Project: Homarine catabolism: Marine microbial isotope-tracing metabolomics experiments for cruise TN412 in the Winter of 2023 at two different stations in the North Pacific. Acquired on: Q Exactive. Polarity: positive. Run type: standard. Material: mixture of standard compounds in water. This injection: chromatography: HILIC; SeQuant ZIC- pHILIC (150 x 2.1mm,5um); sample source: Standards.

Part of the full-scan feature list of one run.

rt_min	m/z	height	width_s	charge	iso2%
7.99	86.061	3.9e5	46	-	-
8.00	397.182	2.9e5	25	-	-
8.04	118.086	1.4e8	14	1	-
8.04	119.083	5.7e5	13	-	-
8.04	176.139	3.6e5	12	-	-
8.10	92.037	7.9e5	36	-	-
8.11	112.087	3.8e5	4	-	-
8.11	101.071	3.1e5	4	-	-
8.11	172.116	2.7e5	209	-	-
8.13	149.023	3.2e5	426	-	-
8.14	105.070	3.2e5	9	-	-
8.16	194.085	5.7e5	119	-	-
8.16	609.212	2.4e5	23	-	-
8.19	153.054	5.0e5	16	1	-
8.20	152.057	2.9e7	17	-	-
8.20	268.104	8.3e6	15	1	1
8.20	290.086	3.2e6	19	1	-
8.20	316.100	2.8e6	21	1	2
8.20	234.077	1.5e6	45	1	7
8.20	135.030	5.6e5	15	-	-
8.20	583.197	5.2e5	14	1	-
8.22	276.108	5.5e6	27	1	2
8.22	294.118	4.6e6	27	1	-
8.22	112.051	1.8e6	6	-	-
8.22	557.183	4.5e5	13	-	-
8.22	527.189	3.7e5	17	-	-
8.25	153.060	1.5e6	17	-	-
8.25	306.060	3.8e5	22	1	11
8.26	118.065	1.1e6	4	-	-
8.28	186.076	3.8e5	27	1	-
8.31	101.071	4.8e5	4	-	-
8.31	110.072	4.6e5	4	-	-
8.31	84.056	3.3e5	8	-	-
8.36	118.065	9.8e5	8	-	-
8.36	268.014	5.7e5	434	-	-
8.36	61.040	3.5e5	57	-	-
8.39	98.072	2.5e6	4	1	-
8.39	73.077	2.1e6	4	-	-
8.39	101.071	1.3e6	4	-	-
8.39	112.087	1.1e6	4	1	-
8.39	140.082	5.9e5	4	-	-
8.39	97.076	5.7e5	4	-	-
8.39	102.067	5.1e5	4	-	-
8.39	122.071	4.0e5	4	-	-
8.39	137.082	3.8e5	4	-	-
8.39	117.066	3.0e5	4	-	-
8.39	151.098	2.9e5	4	-	-
8.39	113.071	2.9e5	4	-	-
8.39	123.067	2.8e5	9	-	-
8.39	85.077	2.8e5	4	-	-
8.39	154.097	2.6e5	5	-	-
8.39	136.087	2.5e5	4	-	-
8.39	141.077	2.5e5	5	-	-
8.39	99.067	2.4e5	5	-	-
8.51	118.065	1.0e6	10	-	-
8.53	62.061	5.1e5	6	-	-
8.61	98.072	1.3e6	4	-	-
8.61	73.077	1.1e6	4	-	-
8.61	112.087	7.0e5	3	-	-
8.61	101.071	6.7e5	4	-	-
8.61	97.076	3.4e5	4	-	-
8.61	140.082	3.3e5	4	-	-
8.61	102.067	2.4e5	4	-	-
8.64	62.061	5.4e5	4	-	-
8.71	113.054	6.0e5	5	-	-
8.76	244.079	1.5e6	59	1	-
8.77	509.161	5.0e5	12	1	-
8.77	96.045	2.7e5	9	1	-
8.79	112.051	2.1e7	15	1	-
8.79	244.093	1.0e7	14	1	1
8.79	487.179	6.5e6	12	1	4
8.79	266.075	2.5e6	17	1	1
8.79	204.087	2.4e6	30	1	-
8.79	138.055	1.7e6	39	1	-
8.79	222.097	1.4e6	29	1	-
8.79	186.076	1.0e6	30	1	-
8.79	144.066	3.2e5	30	1	-
8.82	73.077	5.7e5	4	-	-
8.82	112.087	4.2e5	4	-	-
8.82	96.045	2.9e5	30	-	-
8.85	95.024	3.5e5	16	-	-
8.85	113.048	2.4e5	13	-	-
8.87	118.065	1.1e6	21	-	-
8.94	395.142	8.2e5	9	1	-
8.96	140.038	6.4e6	11	1	4
8.97	92.037	6.9e5	118	-	-
8.97	122.081	6.1e5	11	1	-
8.97	162.019	4.9e5	13	-	-
9.02	101.071	2.6e5	16	-	-
9.03	118.065	1.0e6	6	-	-
9.05	152.057	2.3e7	14	1	-
9.05	325.088	6.6e5	10	1	-
9.05	153.054	3.9e5	14	1	-
9.05	255.120	3.8e5	15	1	-
9.06	174.039	3.9e6	14	1	-
9.06	395.128	3.7e5	14	1	-
9.06	190.013	3.3e5	15	1	8
9.06	135.030	2.8e5	13	-	-
9.08	74.097	8.3e5	157	-	-
9.08	124.041	2.4e5	4	-	-
